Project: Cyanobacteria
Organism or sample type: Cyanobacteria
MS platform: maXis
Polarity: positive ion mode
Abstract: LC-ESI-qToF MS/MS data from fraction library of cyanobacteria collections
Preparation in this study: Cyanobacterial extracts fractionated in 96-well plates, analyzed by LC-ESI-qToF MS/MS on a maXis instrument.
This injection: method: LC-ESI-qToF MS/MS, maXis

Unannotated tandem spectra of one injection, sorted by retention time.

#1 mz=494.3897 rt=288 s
strong (>30%): 492.246
medium (5-30%): 131.075 164.108 185.025 190.052 208.085 235.130 247.108 260.127 265.060 268.089 269.096 274.274 314.046 315.132 322.054 333.204 337.115 393.046 402.265 412.168 417.737 432.096 442.251 466.728 476.171 478.320 492.164

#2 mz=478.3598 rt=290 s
strong (>30%): 476.255
medium (5-30%): 432.274
weak (<5%): 400.250

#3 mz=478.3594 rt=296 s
strong (>30%): 385.167 386.162 453.229 469.241 469.745 476.254
medium (5-30%): 255.107 376.162 385.670 400.180 415.684 453.725 458.240 460.221 468.220 470.238 475.733 476.722

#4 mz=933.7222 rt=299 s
strong (>30%): 478.234 480.231
medium (5-30%): 479.237 481.235

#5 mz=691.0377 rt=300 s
strong (>30%): 462.235 462.738 463.236 463.734 465.229
medium (5-30%): 98.031 294.174 312.183 346.206 364.214 382.182 383.181 400.193 424.222 425.229 426.217 432.188 444.752 456.243 457.256 458.257 464.230 464.745 465.257 475.730 476.221 476.734 494.200

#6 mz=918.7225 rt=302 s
strong (>30%): 426.223 427.224 456.250 457.253 458.249 459.253
medium (5-30%): 220.052 221.059 424.224 425.225 428.228 429.233 460.253 462.236 462.734 463.234 463.732 464.234 468.221 475.223 476.227 478.228 689.856 690.355 690.859 691.351
weak (<5%): 202.048 467.230

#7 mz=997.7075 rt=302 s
strong (>30%): 438.170 478.232 479.236 494.201 540.204 541.207 542.202
medium (5-30%): 432.196 434.195 439.176 440.171 441.171 456.178 480.229 495.204 496.194 538.253 543.202 544.202 546.217
weak (<5%): 410.173 435.192 497.205

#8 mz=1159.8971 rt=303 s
strong (>30%): 475.224 475.726 476.223 476.724 703.845
medium (5-30%): 424.223 456.250 477.224 477.724 478.224 494.197 496.194 702.845 703.349 704.350 704.845 705.345 705.847 930.471
weak (<5%): 706.345

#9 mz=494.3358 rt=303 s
strong (>30%): 492.248
medium (5-30%): 92.969 155.083 163.040 166.105 169.202 182.041 214.042 222.102 224.132 224.197 262.140 285.125 297.994 312.176 315.138 331.126 334.096 350.110 366.687 398.218 445.227 468.260 469.156 474.247 480.214 492.311 492.766

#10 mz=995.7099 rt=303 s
strong (>30%): 432.198 438.171 478.231 494.197 540.205 542.203
medium (5-30%): 410.174 433.201 434.198 439.176 440.166 441.172 456.179 458.178 479.233 480.231 481.227 495.199 496.197 536.238 541.208 543.205 546.214
weak (<5%): 164.062 412.172 440.205 544.213 545.197

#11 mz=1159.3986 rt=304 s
strong (>30%): 475.224 475.726 476.222 476.723 702.848
medium (5-30%): 456.250 458.246 477.221 477.725 478.220 494.196 496.192 703.349 703.848 704.345 704.843 705.344 705.840
weak (<5%): 931.471 932.466

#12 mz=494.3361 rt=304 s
strong (>30%): 133.993 146.103 166.082 170.067 188.069 204.069 206.072 207.021 220.165 223.069 231.118 242.110 310.196 314.130 318.086 328.236 332.206 334.104 350.113 360.177 385.141 400.142 404.144 428.150 442.242 462.294 475.239 492.244

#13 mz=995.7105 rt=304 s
strong (>30%): 438.168 478.230 494.196 540.204 542.203
medium (5-30%): 420.163 432.195 433.198 434.201 439.171 440.170 442.164 452.257 456.189 458.178 458.221 479.231 480.230 495.197 496.192 497.195 510.263 541.206 543.203 546.223
weak (<5%): 457.179 539.183 544.194

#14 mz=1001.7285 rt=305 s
strong (>30%): 478.233
medium (5-30%): 434.199 438.171 440.169 479.236 480.230 481.234 540.203 542.201 543.197 546.220
weak (<5%): 432.196 496.198 541.212

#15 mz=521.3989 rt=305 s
strong (>30%): 247.081 258.113 264.158 443.212 452.254 454.247 469.191 470.181 488.200 500.221 502.213 518.170 519.173
medium (5-30%): 194.075 228.003 235.084 245.160 259.130 263.123 350.069 377.664 401.165 427.282 450.231 468.189 488.262 499.204 518.233

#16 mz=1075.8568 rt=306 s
strong (>30%): 478.230 480.230 564.268 620.328 621.332
medium (5-30%): 148.116 217.107 303.157 304.156 316.160 317.163 407.218 414.259 450.197 451.201 463.180 478.041 479.233 481.235 506.221 524.118 546.254 549.243 565.269 622.345 622.416 623.343 779.465

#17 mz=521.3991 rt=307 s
strong (>30%): 101.923 108.990 123.078 133.998 189.156 204.101 216.108 232.089 258.109 264.155 280.094 302.064 348.063 399.724 408.174 415.049 442.975 446.243 452.253 453.251 454.250 468.230 474.245 477.244 488.199 502.206 504.243 506.482

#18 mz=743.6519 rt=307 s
strong (>30%): 306.169 577.353
medium (5-30%): 165.127 167.140 171.133 296.235 305.205 307.169 348.199 365.193 393.215 419.251 420.250 439.189 443.180 450.254 462.204 480.242 480.398 481.254 504.223 540.197 551.661 608.185 663.011 669.287 700.239 711.355

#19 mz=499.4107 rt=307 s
strong (>30%): 258.112 387.190
medium (5-30%): 112.076 198.089 199.027 204.101 205.101 216.103 223.179 230.112 239.021 256.073 259.114 268.238 312.106 325.145 333.143 335.147 351.698 380.199 388.191 403.189 409.687 434.191 468.213 496.207 496.260 497.220

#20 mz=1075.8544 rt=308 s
strong (>30%): 620.329 621.333
medium (5-30%): 187.074 198.090 303.155 316.163 317.163 319.186 348.152 349.187 386.169 407.218 418.888 468.215 476.252 478.234 479.231 480.229 481.217 546.254 548.235 564.263 565.275 620.418 621.789 622.338 623.130
weak (<5%): 471.214

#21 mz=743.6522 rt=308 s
strong (>30%): 306.168 348.193 353.114 355.162 380.101 478.228 565.170 577.359
medium (5-30%): 129.074 154.078 295.171 315.225 333.688 363.186 401.242 404.061 406.203 407.238 424.896 436.279 485.786 495.231 513.217 540.882 560.214 616.383 632.172 699.474

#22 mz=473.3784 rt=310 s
strong (>30%): 111.115 147.079 156.882 169.040 185.052 204.096 230.113 266.090 280.106 296.119 310.120 380.175 383.146 390.148 424.228 426.219 433.715 440.248 440.255 440.746 442.221 450.710 456.253 458.173 467.213 470.250 471.257 471.724

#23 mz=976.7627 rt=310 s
strong (>30%): 521.263 522.266
medium (5-30%): 264.154 265.155 280.090 298.098 478.233 492.248 510.259 522.322 523.267 620.316
weak (<5%): 135.067 263.191 266.082 336.106 389.087 524.281

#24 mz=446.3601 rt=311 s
strong (>30%): 118.070 130.095 137.094 152.064 184.071 193.048 193.071 196.101 211.060 213.112 247.139 248.103 257.068 259.148 284.138 286.848 301.148 341.136 346.174 365.681 375.194 381.191 381.714 382.198 390.017 394.227 405.040 416.236

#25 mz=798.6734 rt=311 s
strong (>30%): 176.891 225.104 270.144 280.037 288.157 313.203 340.243 341.073 352.874 384.200 405.052 446.276 462.208 476.259 478.235 480.237 489.308 520.290 521.279 567.778 575.289 658.351 660.339 676.357 694.998 779.264 780.447 795.321

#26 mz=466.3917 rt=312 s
strong (>30%): 182.076 194.082 226.108 310.114 400.248 401.252 432.267 433.284 438.244
medium (5-30%): 107.052 127.031 143.141 147.081 177.053 183.017 195.088 198.075 216.070 225.133 227.110 227.192 252.204 283.159 337.189 384.220 399.684 431.926 436.283

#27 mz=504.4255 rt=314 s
strong (>30%): 249.072
medium (5-30%): 250.075 278.208
weak (<5%): 429.309

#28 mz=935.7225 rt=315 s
strong (>30%): 478.232 479.237 480.230
medium (5-30%): 249.076 466.263 476.251 481.233 482.238 504.294 933.570
weak (<5%): 250.072

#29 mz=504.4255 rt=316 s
strong (>30%): 249.073
medium (5-30%): 250.077 278.208
weak (<5%): 251.077

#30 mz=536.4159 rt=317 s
strong (>30%): 494.197 500.294
medium (5-30%): 159.045 171.107 233.188 251.961 252.188 261.110 293.034 296.132 338.239 347.108 365.404 370.051 400.186 433.151 434.282 452.246 481.410 490.232 491.240 494.273 498.720 502.317 520.231 522.357 533.347 534.278

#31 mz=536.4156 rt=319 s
strong (>30%): 260.088 295.057 432.199 478.228 494.198 534.275
medium (5-30%): 110.104 144.994 155.075 205.037 215.106 224.066 228.072 255.190 341.872 385.005 398.276 433.209 434.208 438.169 450.444 455.139 471.763 483.722 513.189 525.596 533.189 533.368

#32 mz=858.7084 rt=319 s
strong (>30%): 480.229 481.233
medium (5-30%): 223.141 228.102 260.156 285.239 297.232 310.190 363.216 379.988 398.265 399.283 407.267 428.262 439.293 454.261 472.692 478.234 479.239 494.486 528.250 567.225 577.325 581.281 621.844 634.817 674.331 771.487

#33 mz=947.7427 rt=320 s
strong (>30%): 478.233 492.249 493.255 494.246
medium (5-30%): 206.046 214.080 258.042 276.086 277.082 318.082 319.090 320.086 439.268 443.218 444.222 445.202 452.259 457.026 474.240 475.241 476.239 479.234 480.229 481.230 486.233 495.249 496.203 497.270

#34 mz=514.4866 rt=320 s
strong (>30%): 218.058 286.180 287.186 312.100 450.238 451.242 482.268 482.326 496.341 512.271
medium (5-30%): 121.097 143.140 200.044 233.188 250.193 338.123 340.130 432.265 452.240 456.246 464.309 470.211 476.728 483.271 483.329 484.269 497.346 511.266

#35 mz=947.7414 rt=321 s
strong (>30%): 478.234 492.246 494.246
medium (5-30%): 190.055 277.080 318.086 319.088 320.079 392.139 432.207 442.207 444.214 474.190 474.236 475.241 476.250 478.337 479.236 480.230 481.232 482.244 493.251 494.196 495.244 496.260 523.613 524.151 641.315

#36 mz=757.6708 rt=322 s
strong (>30%): 193.120 201.242 209.010 273.083 301.166 315.094 337.153 337.179 350.885 437.111 446.265 448.251 474.230 478.224 479.233 514.353 516.748 524.178 559.254 560.196 575.357 610.588 627.284 635.429 663.263 701.303 712.301 720.748

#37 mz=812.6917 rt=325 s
strong (>30%): 59.027 229.080 288.155 434.217 478.230 565.302 609.516 612.351 690.366 691.380 711.436 712.453 766.471
medium (5-30%): 390.199 425.302 434.303 438.276 452.257 480.226 538.247 538.390 552.138 576.044 657.051 675.366 750.470 781.772 794.459

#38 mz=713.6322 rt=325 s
strong (>30%): 149.135 159.118 183.017 307.138 315.178 320.097 331.163 392.198 424.253 457.272 458.234 473.237 473.731 478.219 478.250 482.738 483.232 483.700 485.768 488.244 530.295 540.835 622.062 632.282 668.556 676.740 678.631 711.344

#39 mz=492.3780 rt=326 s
strong (>30%): 214.081 241.105 242.113 277.084 279.080 309.073 318.085 320.083 442.209 460.225 474.239 490.269
medium (5-30%): 202.076 212.068 222.065 232.094 240.101 248.043 278.084 296.123 319.090 332.097 350.115 444.230 445.230 475.240 476.238 489.302

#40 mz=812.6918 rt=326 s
strong (>30%): 288.154 311.157 360.219 372.251 427.155 435.232 469.238 474.232 478.230 479.232 492.248 549.602 628.385 674.378 711.422 745.094 750.481 794.459 795.471 809.608
medium (5-30%): 155.105 308.083 361.875 416.022 439.297 493.269 577.363 648.738

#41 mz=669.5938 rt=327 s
strong (>30%): 100.115 107.050 158.995 245.144 281.094 311.077 329.181 340.159 352.179 362.182 371.185 374.231 392.158 431.273 432.116 479.229 499.222 517.312 525.696 562.698 597.302 605.142 606.141 609.187 627.129 660.759 662.176 666.386

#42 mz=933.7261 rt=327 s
strong (>30%): 478.234 480.230
medium (5-30%): 474.234 475.240 476.240 477.255 479.237 481.231
weak (<5%): 492.244

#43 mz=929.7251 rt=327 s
strong (>30%): 474.237 476.240 478.232
medium (5-30%): 460.229 475.239 477.239 479.237 480.231 481.229
weak (<5%): 370.947 494.246

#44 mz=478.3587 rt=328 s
strong (>30%): 304.072 476.246
medium (5-30%): 306.069 389.149 425.259 426.260 475.726

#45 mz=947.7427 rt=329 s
strong (>30%): 478.230 492.246 493.250 494.246
medium (5-30%): 241.104 242.113 277.083 278.082 279.079 318.089 442.208 444.217 445.234 474.238 475.237 476.236 477.251 479.236 480.225 490.225 495.255 521.255 945.005
weak (<5%): 212.066 332.104 458.244 459.717 875.619

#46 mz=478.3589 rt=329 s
strong (>30%): 304.070 475.240 475.728 476.238
medium (5-30%): 306.068 426.263 433.235 460.230

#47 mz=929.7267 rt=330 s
strong (>30%): 474.236 475.240 476.240 478.232
medium (5-30%): 183.054 462.225 477.242 479.236 480.229 481.232 492.249
weak (<5%): 220.054 260.101 444.213 458.299 464.248 494.245 572.596

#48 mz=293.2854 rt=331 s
strong (>30%): 160.134 205.016 249.107 250.182 273.214 276.135 291.192
medium (5-30%): 80.945 121.101 132.995 147.946 152.035 176.987 179.004 181.036 186.919 199.111 201.058 230.099 230.277 235.096 240.224 260.127 268.094 274.211 277.171 278.249 280.091

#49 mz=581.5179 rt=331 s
strong (>30%): 137.076 147.117 167.103 183.098 189.132 232.089 241.142 259.112 273.099 275.194 287.144 303.133 304.240 309.188 346.208 352.127 355.671 386.470 398.047 422.136 469.235 488.323 507.328 510.272 518.286 567.314 577.305 577.391

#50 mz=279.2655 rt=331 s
strong (>30%): 53.899 98.075 109.098 128.081 140.117 151.006 151.148 154.012 160.113 163.032 166.120 172.055 173.129 195.136 199.033 203.103 219.067 222.016 223.156 232.071 238.188 240.984 254.941 261.145 277.082 277.138 277.176 277.231

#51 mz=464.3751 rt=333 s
strong (>30%): 95.050 116.074 120.004 133.101 177.055 178.083 179.068 182.020 189.159 210.113 232.116 233.081 264.131 285.128 292.272 292.990 293.206 293.263 319.094 319.681 324.276 401.170 402.261 425.294 434.287 435.220 461.226 462.315
